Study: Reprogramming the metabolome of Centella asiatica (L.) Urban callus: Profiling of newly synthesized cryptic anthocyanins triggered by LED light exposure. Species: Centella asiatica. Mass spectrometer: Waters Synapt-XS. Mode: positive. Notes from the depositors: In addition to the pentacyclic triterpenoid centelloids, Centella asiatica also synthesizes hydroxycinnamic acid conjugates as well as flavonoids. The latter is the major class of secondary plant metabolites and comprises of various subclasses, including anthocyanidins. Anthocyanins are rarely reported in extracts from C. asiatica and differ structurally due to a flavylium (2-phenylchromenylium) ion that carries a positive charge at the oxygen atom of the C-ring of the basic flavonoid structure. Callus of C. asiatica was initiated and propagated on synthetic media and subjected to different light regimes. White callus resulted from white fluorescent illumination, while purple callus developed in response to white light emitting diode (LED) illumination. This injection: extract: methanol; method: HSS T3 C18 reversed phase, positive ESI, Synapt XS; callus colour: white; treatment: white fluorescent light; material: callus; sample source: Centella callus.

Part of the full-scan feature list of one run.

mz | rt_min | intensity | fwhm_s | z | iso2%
413.177 | 8.48 | 8.4e3 | 2 | 1 | 7
352.193 | 8.49 | 1.7e3 | 2 | 1 | -
357.150 | 8.50 | 1.3e3 | 3 | - | -
537.174 | 8.51 | 1.2e3 | 2 | 1 | 8
455.162 | 8.59 | 1.4e3 | 3 | 1 | -
211.164 | 8.60 | 3.9e3 | 2 | 1 | -
437.149 | 8.60 | 9.6e2 | 2 | - | -
722.208 | 8.62 | 2.5e3 | 3 | 1 | 11
451.165 | 8.62 | 1.2e3 | 3 | - | -
163.091 | 8.63 | 1.0e3 | 2 | - | -
446.208 | 8.63 | 1.4e3 | 3 | - | -
567.189 | 8.65 | 2.0e3 | 2 | 1 | 7
211.164 | 8.66 | 4.7e3 | 2 | 1 | -
424.164 | 8.67 | 1.4e3 | 2 | 1 | 6
446.149 | 8.67 | 9.3e2 | 3 | 1 | -
374.180 | 8.74 | 1.6e3 | 3 | 1 | -
379.136 | 8.74 | 1.1e3 | 2 | - | -
475.225 | 8.74 | 7.7e2 | 2 | - | -
908.291 | 8.75 | 3.1e3 | 3 | 1 | 17
722.208 | 8.76 | 2.0e3 | 3 | 1 | 16
409.150 | 8.76 | 8.1e2 | 2 | 1 | -
479.127 | 8.79 | 6.6e4 | 2 | 1 | 3
303.079 | 8.79 | 1.3e4 | 2 | 1 | 3
501.113 | 8.79 | 8.4e2 | 4 | 1 | -
372.228 | 8.82 | 7.7e2 | 2 | 1 | -
465.148 | 8.86 | 3.9e3 | 2 | 1 | 5
393.117 | 8.87 | 1.4e3 | 2 | 1 | -
388.162 | 8.87 | 1.3e3 | 2 | 1 | -
466.148 | 8.87 | 8.0e2 | 3 | 1 | -
211.165 | 8.90 | 6.9e3 | 2 | 1 | -
249.136 | 8.93 | 1.2e3 | 2 | 1 | -
245.152 | 8.96 | 4.0e3 | 2 | 1 | -
650.217 | 8.98 | 1.6e3 | 3 | 1 | -
215.138 | 8.99 | 9.2e2 | 2 | - | -
243.135 | 9.00 | 6.4e3 | 2 | 1 | -
261.148 | 9.00 | 3.6e3 | 2 | 1 | -
836.301 | 9.02 | 9.8e2 | 3 | 1 | 18
573.143 | 9.05 | 7.1e2 | 3 | - | -
303.080 | 9.06 | 6.1e3 | 2 | 1 | 2
551.157 | 9.06 | 4.4e4 | 2 | 1 | 4
518.187 | 9.07 | 1.1e3 | 3 | - | -
499.172 | 9.07 | 1.8e3 | 3 | 1 | -
517.184 | 9.08 | 5.1e3 | 3 | - | -
556.330 | 9.08 | 1.5e3 | 1 | - | -
357.165 | 9.09 | 7.8e2 | 2 | - | -
442.176 | 9.09 | 7.0e2 | 3 | 1 | -
195.084 | 9.10 | 9.6e3 | 2 | 1 | -
398.147 | 9.10 | 6.3e3 | 3 | 1 | -
177.072 | 9.10 | 4.3e3 | 2 | 1 | -
403.102 | 9.10 | 2.6e3 | 3 | 1 | -
423.132 | 9.16 | 1.2e3 | 2 | 1 | -
603.193 | 9.16 | 1.5e3 | 3 | - | -
249.135 | 9.17 | 1.3e3 | 2 | 1 | -
517.184 | 9.21 | 3.3e4 | 3 | 1 | 4
499.172 | 9.22 | 4.2e4 | 3 | 1 | 4
551.156 | 9.23 | 1.8e3 | 3 | - | -
686.326 | 9.24 | 7.0e2 | 3 | 1 | 12
249.136 | 9.25 | 1.5e3 | 2 | 1 | -
303.079 | 9.25 | 1.0e3 | 3 | - | -
691.288 | 9.25 | 8.1e2 | 3 | 1 | -
423.133 | 9.25 | 8.8e3 | 3 | 1 | 4
354.210 | 9.25 | 2.6e3 | 2 | 1 | -
359.166 | 9.25 | 2.4e3 | 2 | - | -
163.055 | 9.25 | 1.5e3 | 5 | 1 | -
736.226 | 9.25 | 9.0e2 | 3 | 1 | 14
417.195 | 9.25 | 8.1e2 | 3 | 1 | -
585.181 | 9.26 | 5.2e3 | 3 | 1 | 7
231.071 | 9.26 | 8.4e2 | 3 | - | -
441.145 | 9.26 | 7.9e2 | 3 | - | -
665.272 | 9.26 | 3.0e3 | 3 | 1 | 12
603.192 | 9.27 | 6.3e3 | 3 | 1 | -
463.131 | 9.27 | 2.8e3 | 2 | 1 | 8
287.081 | 9.27 | 9.9e2 | 3 | - | -
922.307 | 9.27 | 7.8e2 | 3 | - | -
245.151 | 9.30 | 6.5e3 | 2 | 1 | -
449.150 | 9.32 | 7.8e2 | 3 | 1 | -
249.136 | 9.35 | 1.8e3 | 3 | 1 | -
480.289 | 9.35 | 7.6e2 | 3 | 1 | 10
619.262 | 9.37 | 1.4e3 | 2 | 1 | -
659.261 | 9.37 | 8.4e2 | 2 | - | -
537.176 | 9.37 | 7.7e2 | 2 | 1 | 14
507.209 | 9.38 | 1.1e3 | 3 | 1 | -
507.214 | 9.38 | 8.8e2 | 3 | 1 | -
589.248 | 9.40 | 7.8e2 | 3 | 1 | -
686.333 | 9.46 | 1.5e3 | 3 | 1 | 8
163.055 | 9.46 | 1.3e3 | 3 | - | -
669.303 | 9.46 | 9.1e2 | 3 | 1 | 14
517.184 | 9.46 | 5.5e3 | 3 | 1 | 7
249.135 | 9.46 | 2.9e3 | 3 | 1 | -
499.169 | 9.46 | 1.9e3 | 4 | 1 | -
691.287 | 9.46 | 1.8e3 | 3 | - | -
499.172 | 9.47 | 2.3e3 | 3 | 1 | 7
497.212 | 9.47 | 7.4e2 | 3 | - | -
493.145 | 9.48 | 1.7e4 | 2 | 1 | 3
388.197 | 9.48 | 2.3e3 | 2 | 1 | -
393.153 | 9.48 | 9.3e2 | 2 | - | -
317.095 | 9.49 | 5.7e3 | 2 | 1 | 4
479.163 | 9.49 | 2.9e3 | 2 | 1 | -
533.252 | 9.51 | 4.4e3 | 2 | 1 | 5
355.188 | 9.51 | 1.1e3 | 2 | 1 | -
720.331 | 9.54 | 7.8e2 | 1 | - | -
720.340 | 9.55 | 9.2e2 | 2 | - | -
503.239 | 9.55 | 8.2e2 | 3 | - | -
620.221 | 9.56 | 8.1e2 | 1 | - | -
441.144 | 9.56 | 3.0e3 | 3 | 1 | -
287.082 | 9.56 | 1.2e3 | 3 | - | -
603.193 | 9.57 | 7.5e3 | 3 | 1 | 6
163.055 | 9.57 | 6.3e3 | 3 | 1 | -
535.160 | 9.57 | 6.2e3 | 3 | 1 | -
1205.379 | 9.57 | 6.3e3 | 2 | 1 | 21
620.224 | 9.57 | 9.6e2 | 3 | 1 | 11
261.084 | 9.58 | 7.4e2 | 4 | - | -
436.260 | 9.58 | 7.1e3 | 5 | 1 | 5
423.134 | 9.58 | 3.7e3 | 3 | 1 | 4
181.067 | 9.58 | 2.6e3 | 3 | 1 | -
585.180 | 9.58 | 1.3e3 | 3 | - | -
620.217 | 9.59 | 1.2e3 | 2 | - | -
441.216 | 9.62 | 8.9e3 | 3 | 1 | 4
401.218 | 9.62 | 8.1e2 | 4 | - | -
231.072 | 9.62 | 7.5e2 | 1 | - | -
383.207 | 9.62 | 8.1e2 | 2 | 1 | -
401.202 | 9.65 | 9.4e2 | 2 | 1 | -
489.281 | 9.65 | 8.3e2 | 2 | - | -
249.136 | 9.65 | 7.8e2 | 3 | 1 | -
436.260 | 9.72 | 1.3e3 | 3 | 1 | -
565.175 | 9.75 | 3.9e4 | 1 | 1 | 4
317.096 | 9.75 | 3.7e3 | 2 | 1 | -
587.159 | 9.75 | 1.3e3 | 3 | - | -
483.174 | 9.75 | 8.7e2 | 3 | 1 | -
619.262 | 9.83 | 1.1e4 | 2 | 1 | 7
355.188 | 9.83 | 2.7e3 | 2 | 1 | 5
513.188 | 9.83 | 2.0e3 | 3 | 1 | 6
654.300 | 9.83 | 1.3e3 | 3 | - | -
659.259 | 9.83 | 1.0e3 | 3 | 1 | 11
531.201 | 9.83 | 4.4e3 | 3 | 1 | 7
177.072 | 9.83 | 8.4e2 | 3 | - | -
565.175 | 9.84 | 2.1e3 | 3 | 1 | 11
589.248 | 9.86 | 3.8e3 | 2 | 1 | 7
375.216 | 9.87 | 7.6e2 | 2 | - | -
617.209 | 9.88 | 1.2e3 | 3 | 1 | -
423.132 | 9.89 | 7.0e2 | 3 | - | -
425.281 | 9.91 | 1.4e3 | 2 | 1 | -
438.273 | 9.91 | 9.2e2 | 2 | 1 | -
443.233 | 9.91 | 8.2e2 | 3 | 1 | -
438.277 | 9.91 | 1.1e3 | 2 | 1 | -
419.211 | 9.92 | 1.2e3 | 2 | 1 | -
401.196 | 9.92 | 4.5e3 | 3 | 1 | -
689.272 | 9.92 | 3.1e3 | 3 | 1 | 8
521.179 | 9.92 | 1.8e3 | 3 | - | -
265.131 | 9.92 | 7.7e2 | 3 | - | -
401.199 | 9.93 | 3.8e3 | 3 | 1 | -
684.317 | 9.93 | 2.8e3 | 3 | 1 | 8
437.151 | 9.95 | 3.3e3 | 3 | 1 | 5
599.199 | 9.95 | 1.6e3 | 3 | 1 | 11
617.210 | 9.96 | 2.1e3 | 3 | 1 | 11
513.189 | 10.01 | 3.4e4 | 2 | 1 | 3
531.202 | 10.01 | 2.2e4 | 3 | 1 | 4
177.072 | 10.02 | 1.5e3 | 4 | - | -
916.431 | 10.02 | 6.8e2 | 3 | - | -
617.211 | 10.03 | 4.8e3 | 3 | 1 | 7
423.135 | 10.04 | 5.8e3 | 3 | 1 | 5
599.198 | 10.04 | 3.2e3 | 2 | 1 | 7
163.055 | 10.04 | 9.0e2 | 3 | - | -
481.160 | 10.05 | 1.7e3 | 3 | 1 | 6
748.338 | 10.07 | 8.4e2 | 2 | 1 | 18
718.326 | 10.10 | 7.6e2 | 3 | 1 | -
565.174 | 10.10 | 7.8e2 | 2 | - | -
551.192 | 10.11 | 3.1e3 | 2 | - | -
481.160 | 10.13 | 6.6e3 | 3 | 1 | 5
499.171 | 10.13 | 9.3e2 | 2 | - | -
482.162 | 10.14 | 1.8e3 | 2 | 1 | -
587.232 | 10.16 | 2.7e3 | 2 | 1 | 8
339.153 | 10.16 | 7.5e2 | 2 | 1 | -
531.201 | 10.19 | 4.3e3 | 3 | 1 | 6
513.188 | 10.20 | 1.4e3 | 2 | 1 | 11
639.194 | 10.23 | 1.0e3 | 5 | 1 | -
181.067 | 10.24 | 8.8e2 | 2 | - | -
617.210 | 10.25 | 6.0e3 | 3 | 1 | 5
437.148 | 10.25 | 8.2e2 | 3 | 1 | -
177.072 | 10.25 | 5.7e3 | 3 | 1 | -
1233.414 | 10.25 | 4.1e3 | 3 | 1 | 20
163.055 | 10.25 | 1.8e3 | 3 | 1 | -
423.133 | 10.25 | 1.5e3 | 3 | - | -
599.197 | 10.25 | 9.2e2 | 3 | - | -
195.084 | 10.25 | 4.1e3 | 3 | - | -
634.237 | 10.25 | 1.7e3 | 4 | 1 | 10
249.136 | 10.28 | 1.5e3 | 2 | 1 | -
602.209 | 10.36 | 1.3e3 | 3 | 1 | -
585.179 | 10.36 | 1.2e3 | 3 | 1 | 12
607.165 | 10.37 | 6.9e2 | 4 | - | -
405.120 | 10.37 | 6.5e3 | 3 | 1 | 4
465.181 | 10.49 | 5.5e3 | 2 | 1 | 4
460.226 | 10.49 | 1.9e3 | 3 | 1 | -
377.159 | 10.50 | 1.1e3 | 3 | 1 | -
435.169 | 10.50 | 1.1e4 | 2 | 1 | 4
430.212 | 10.50 | 8.5e3 | 2 | 1 | 4
395.171 | 10.50 | 7.6e2 | 3 | - | -
387.145 | 10.60 | 1.4e3 | 2 | - | -
631.226 | 10.64 | 2.1e3 | 3 | 1 | 8
653.210 | 10.64 | 7.8e2 | 3 | - | -
437.150 | 10.65 | 4.3e3 | 3 | 1 | 3
613.215 | 10.65 | 1.2e3 | 3 | 1 | 10
177.072 | 10.65 | 9.2e2 | 4 | - | -
419.212 | 10.65 | 7.2e2 | 3 | - | -
545.219 | 10.68 | 2.7e3 | 3 | 1 | 8
527.206 | 10.68 | 2.2e3 | 3 | 1 | -
446.316 | 10.74 | 1.1e3 | 3 | - | -
468.303 | 10.74 | 8.1e2 | 3 | 1 | -
485.246 | 10.77 | 1.0e3 | 3 | - | -
480.291 | 10.77 | 9.1e2 | 2 | 1 | -
325.257 | 10.80 | 8.6e2 | 2 | 1 | -
195.084 | 10.83 | 1.1e3 | 2 | - | -
631.228 | 10.84 | 8.9e2 | 2 | 1 | 11
177.072 | 10.84 | 1.4e3 | 3 | - | -
648.252 | 10.84 | 7.6e2 | 2 | - | -
247.190 | 10.94 | 7.8e2 | 17 | - | -
865.414 | 10.96 | 1.3e3 | 3 | - | -
865.401 | 10.96 | 9.7e2 | 2 | - | -
419.210 | 11.00 | 1.0e3 | 4 | 1 | -
835.399 | 11.01 | 1.4e3 | 3 | - | -
615.323 | 11.05 | 7.7e2 | 3 | - | -
264.258 | 11.31 | 8.5e2 | 3 | - | -
219.196 | 11.31 | 9.4e2 | 2 | - | -
526.304 | 11.61 | 1.3e3 | 3 | 1 | 10
247.190 | 11.61 | 9.5e2 | 47 | 1 | -
526.311 | 11.62 | 1.4e3 | 3 | - | -
226.202 | 11.69 | 8.5e2 | 2 | - | -
244.215 | 11.69 | 8.2e2 | 3 | - | -
425.220 | 11.72 | 7.6e3 | 2 | 1 | 3
420.263 | 11.72 | 4.9e3 | 3 | 1 | -
247.192 | 11.73 | 9.3e2 | 3 | - | -
318.309 | 12.35 | 7.4e2 | 2 | 1 | -
228.218 | 12.53 | 8.6e2 | 5 | - | -
243.312 | 12.59 | 1.6e3 | 2 | 1 | -
242.307 | 12.60 | 1.0e4 | 3 | - | -
279.120 | 12.65 | 2.2e3 | 18 | - | -
343.328 | 12.66 | 1.2e3 | 3 | 1 | -
158.169 | 12.68 | 9.7e3 | 3 | 1 | -
199.201 | 12.68 | 7.1e2 | 2 | - | -
225.218 | 12.86 | 1.1e3 | 3 | 1 | -
304.328 | 13.39 | 8.3e3 | 2 | 1 | 2
398.279 | 13.52 | 7.1e2 | 2 | 1 | -
402.395 | 13.90 | 1.2e3 | 2 | - | -
332.362 | 13.96 | 3.8e3 | 2 | 1 | 3
354.288 | 14.10 | 8.9e2 | 3 | - | -
354.299 | 14.10 | 1.2e3 | 2 | - | -
398.325 | 14.16 | 2.4e3 | 3 | 1 | 4
376.341 | 14.16 | 1.2e3 | 2 | - | -
701.441 | 14.18 | 7.0e2 | 2 | 1 | 14
442.357 | 14.19 | 1.9e3 | 2 | 1 | 7
420.371 | 14.19 | 1.0e3 | 2 | 1 | -
464.402 | 14.21 | 9.4e2 | 2 | 1 | -
486.386 | 14.21 | 7.9e2 | 2 | 1 | -
326.409 | 14.21 | 3.4e3 | 2 | 1 | 3
200.219 | 14.35 | 8.8e2 | 2 | - | -
520.388 | 14.38 | 7.9e2 | 2 | - | -
359.273 | 14.43 | 8.0e2 | 5 | - | -
354.318 | 14.44 | 7.7e2 | 31 | - | -
398.263 | 14.58 | 1.5e3 | 2 | 1 | -
204.158 | 14.76 | 1.4e3 | 2 | 1 | -
235.192 | 14.81 | 7.3e2 | 3 | - | -
354.318 | 14.93 | 7.1e2 | 23 | - | -
575.561 | 14.99 | 7.8e2 | 3 | - | -
248.193 | 15.07 | 7.4e2 | 49 | - | -
426.358 | 15.11 | 1.3e3 | 2 | 1 | -
470.388 | 15.11 | 7.6e2 | 2 | 1 | -
421.273 | 15.12 | 2.5e3 | 2 | 1 | -
611.915 | 15.16 | 9.6e2 | 2 | 2 | -
589.901 | 15.18 | 1.1e3 | 3 | 2 | -
567.884 | 15.18 | 1.1e3 | 3 | 2 | -
565.407 | 15.18 | 8.0e2 | 3 | 2 | -
545.870 | 15.19 | 1.3e3 | 3 | 2 | -
543.392 | 15.19 | 8.2e2 | 3 | 2 | -
523.854 | 15.20 | 1.3e3 | 3 | 2 | -
526.333 | 15.20 | 7.3e2 | 2 | 1 | -
501.838 | 15.21 | 7.9e2 | 2 | 2 | -
301.167 | 15.25 | 3.5e3 | 2 | - | -
342.201 | 15.25 | 2.1e3 | 2 | 1 | -
279.186 | 15.26 | 5.1e4 | 2 | 1 | 2
205.105 | 15.26 | 4.0e3 | 2 | 1 | -
149.037 | 15.26 | 2.1e3 | 3 | 1 | -
247.190 | 15.47 | 4.5e3 | 99 | 1 | -
165.129 | 15.51 | 8.6e2 | 72 | - | -
527.354 | 15.58 | 8.8e2 | 2 | 1 | 13
375.286 | 15.60 | 1.0e3 | 3 | 1 | -
419.318 | 15.61 | 1.1e3 | 3 | - | -
463.346 | 15.61 | 7.6e2 | 2 | 1 | -
507.375 | 15.61 | 6.8e2 | 3 | 1 | -
183.142 | 15.66 | 7.0e2 | 13 | - | -
359.274 | 15.69 | 1.4e3 | 28 | 1 | -
354.318 | 15.70 | 8.0e2 | 47 | - | -
270.304 | 15.72 | 1.7e3 | 2 | - | -
556.496 | 15.80 | 8.9e2 | 4 | 1 | -
424.403 | 15.81 | 9.1e2 | 5 | - | -
468.433 | 15.82 | 1.3e3 | 4 | 1 | 6
429.359 | 15.82 | 9.2e2 | 5 | 1 | -
512.464 | 15.82 | 1.3e3 | 5 | 1 | -
996.684 | 15.85 | 7.4e2 | 2 | - | -
952.666 | 15.87 | 1.1e3 | 2 | 1 | 22
275.284 | 15.88 | 7.2e2 | 2 | - | -
909.643 | 15.88 | 7.6e2 | 3 | 1 | -
864.611 | 15.89 | 1.1e3 | 3 | - | -
820.580 | 15.90 | 9.0e2 | 3 | 1 | -
776.551 | 15.92 | 7.1e2 | 3 | 1 | 15
279.120 | 15.94 | 4.1e3 | 10 | 1 | -
575.559 | 15.94 | 2.3e3 | 18 | 1 | 10
251.070 | 15.95 | 1.9e3 | 2 | - | -
292.101 | 15.95 | 1.5e3 | 3 | 1 | -
166.113 | 15.96 | 1.0e3 | 22 | - | -
267.293 | 15.98 | 1.0e3 | 19 | - | -
576.559 | 15.99 | 8.0e2 | 3 | - | -
171.165 | 15.99 | 8.0e2 | 24 | - | -
279.185 | 16.01 | 8.7e2 | 21 | - | -
170.113 | 16.01 | 7.5e2 | 11 | - | -
187.144 | 16.03 | 8.2e2 | 23 | 1 | -
226.033 | 17.98 | 3.6e3 | 1 | - | -
359.273 | 17.98 | 1.5e3 | 1 | 1 | -
226.973 | 17.98 | 4.3e3 | 1 | - | -
350.148 | 17.98 | 2.2e3 | 1 | - | -
294.967 | 17.98 | 7.5e2 | 1 | - | -
124.097 | 17.98 | 6.8e2 | 1 | - | -
247.190 | 17.99 | 2.7e5 | 1 | 1 | 1
165.129 | 17.99 | 1.6e4 | 1 | 1 | -
288.219 | 17.99 | 4.4e3 | 1 | - | -
289.206 | 17.99 | 4.0e3 | 1 | - | -
230.161 | 17.99 | 3.5e3 | 1 | - | -
225.157 | 17.99 | 3.0e3 | 1 | - | -
432.207 | 17.99 | 2.8e3 | 1 | - | -
206.159 | 17.99 | 2.5e3 | 1 | - | -
183.142 | 17.99 | 2.4e3 | 1 | 1 | -
364.277 | 17.99 | 1.3e3 | 1 | - | -
434.206 | 17.99 | 1.3e3 | 1 | - | -
288.170 | 17.99 | 1.1e3 | 1 | - | -
330.234 | 17.99 | 1.1e3 | 1 | - | -
392.266 | 17.99 | 8.5e2 | 1 | - | -
312.222 | 17.99 | 8.1e2 | 1 | 1 | -
224.172 | 17.99 | 7.7e3 | 1 | - | -
370.280 | 17.99 | 5.3e3 | 1 | 1 | -
265.201 | 17.99 | 2.8e3 | 1 | - | -
207.145 | 17.99 | 1.3e3 | 1 | - | -
276.220 | 17.99 | 1.1e3 | 1 | - | -
166.114 | 17.99 | 1.1e3 | 2 | - | -
271.191 | 17.99 | 8.1e2 | 1 | - | -
151.049 | 18.00 | 1.4e3 | 1 | 1 | -
167.028 | 18.01 | 2.8e3 | 2 | - | -
185.002 | 18.01 | 2.4e3 | 2 | - | -
208.059 | 18.01 | 1.9e3 | 2 | - | -
183.002 | 18.01 | 1.3e3 | 2 | - | -
575.557 | 18.01 | 8.1e2 | 3 | - | -
228.030 | 18.01 | 9.0e2 | 2 | - | -
279.120 | 18.13 | 2.2e3 | 3 | 1 | -
200.007 | 18.49 | 9.2e2 | 24 | - | -
279.117 | 18.83 | 1.3e3 | 3 | - | -
